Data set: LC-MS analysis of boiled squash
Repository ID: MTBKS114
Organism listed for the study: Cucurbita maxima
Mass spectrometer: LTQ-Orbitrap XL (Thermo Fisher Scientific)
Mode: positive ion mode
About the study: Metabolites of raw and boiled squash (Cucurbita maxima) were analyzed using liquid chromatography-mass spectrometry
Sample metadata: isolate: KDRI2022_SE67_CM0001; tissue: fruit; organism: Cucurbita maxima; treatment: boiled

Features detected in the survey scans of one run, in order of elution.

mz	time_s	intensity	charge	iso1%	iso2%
187.108	398	1.1e6	-	-	-
138.055	399	9.2e7	1	0	-
139.058	399	6.8e6	1	3	-
204.087	399	1.5e6	-	-	-
123.065	399	9.6e5	1	5	-
275.103	399	8.2e5	1	13	-
153.076	401	1.9e6	1	4	2
222.097	401	1.9e6	1	7	-
315.128	401	1.4e6	1	10	-
302.144	402	2.7e6	1	10	-
285.118	402	1.7e6	1	10	-
330.176	402	7.5e5	1	11	-
569.229	402	6.9e5	1	21	-
138.055	404	3.4e7	1	0	-
143.082	405	1.4e6	1	5	-
587.229	405	8.4e5	1	25	-
522.203	407	2.2e6	1	20	-
163.060	407	7.8e5	-	-	-
864.320	407	6.1e5	1	29	9
130.086	409	6.3e5	-	-	-
175.108	410	1.9e6	-	-	-
195.088	410	1.3e6	-	-	-
263.087	412	1.1e6	1	11	-
330.139	412	8.8e5	1	11	-
176.111	415	1.0e6	1	7	-
238.038	415	7.2e5	1	7	-
517.224	415	6.9e5	1	17	-
147.065	417	7.8e5	1	15	-
272.088	417	7.5e5	1	10	-
129.055	417	7.2e5	-	-	-
131.118	419	9.9e5	-	-	-
193.071	420	6.4e6	1	7	-
147.065	420	2.2e6	1	5	-
228.108	420	1.9e6	1	7	9
249.037	420	1.2e6	-	-	-
256.139	420	8.6e5	-	-	-
230.113	422	1.7e7	1	10	2
238.092	422	2.9e6	1	8	-
522.203	422	1.2e6	1	22	15
220.082	422	9.9e5	-	-	-
176.103	423	2.3e7	1	7	1
341.101	423	3.5e6	1	11	-
205.118	423	1.4e6	-	-	-
219.098	423	1.3e6	-	-	-
325.043	423	7.0e5	-	-	-
176.103	425	2.3e7	1	7	1
256.081	425	1.8e7	1	12	1
348.070	425	8.5e6	1	11	-
305.109	425	8.0e6	1	10	-
146.118	425	6.9e6	1	7	-
150.077	425	5.3e6	1	5	-
291.130	425	4.4e6	1	9	-
306.093	425	3.9e6	1	10	-
331.088	425	2.7e6	1	11	-
286.150	425	2.3e6	1	9	-
146.092	425	2.1e6	-	-	-
174.076	425	2.0e6	-	-	-
244.093	425	1.9e6	-	-	-
612.250	425	1.8e6	1	24	-
269.123	425	1.6e6	1	9	-
189.123	425	1.5e6	1	7	38
664.116	425	1.4e6	-	-	-
182.081	425	1.3e6	1	7	-
169.036	425	1.2e6	-	-	-
520.166	425	1.2e6	-	-	-
124.039	425	1.2e6	-	-	-
356.119	425	1.1e6	1	13	-
314.181	425	9.3e5	1	13	-
302.135	425	9.3e5	1	13	-
219.134	425	8.3e5	-	-	-
674.215	425	8.2e5	-	-	-
316.160	425	8.0e5	1	10	-
136.062	425	8.0e5	-	-	-
682.219	425	7.9e5	-	-	-
132.102	425	7.4e5	-	-	-
118.085	425	7.2e5	-	-	-
332.562	425	7.2e5	-	-	-
642.260	425	6.5e5	-	-	-
130.086	426	5.1e7	1	7	-
344.134	426	7.9e6	1	15	-
177.039	426	3.2e6	1	6	-
332.134	426	2.8e6	1	13	-
307.083	426	2.0e6	2	22	-
330.060	426	1.5e6	-	-	-
192.087	426	7.2e5	-	-	-
278.123	426	7.1e5	-	-	-
118.086	429	4.5e7	1	7	-
386.202	429	8.6e5	1	15	-
118.086	430	5.0e7	1	6	-
460.202	430	7.2e5	1	20	-
308.091	433	5.4e7	1	11	4
118.086	433	2.7e7	1	11	1
650.207	433	8.7e5	1	22	5
309.089	433	6.2e5	-	-	-
615.175	435	2.6e6	1	21	8
118.086	442	3.7e6	-	-	-
293.008	442	1.0e6	-	-	-
470.144	446	7.9e5	1	17	4
195.088	447	1.5e6	-	-	-
171.149	449	9.1e5	-	-	-
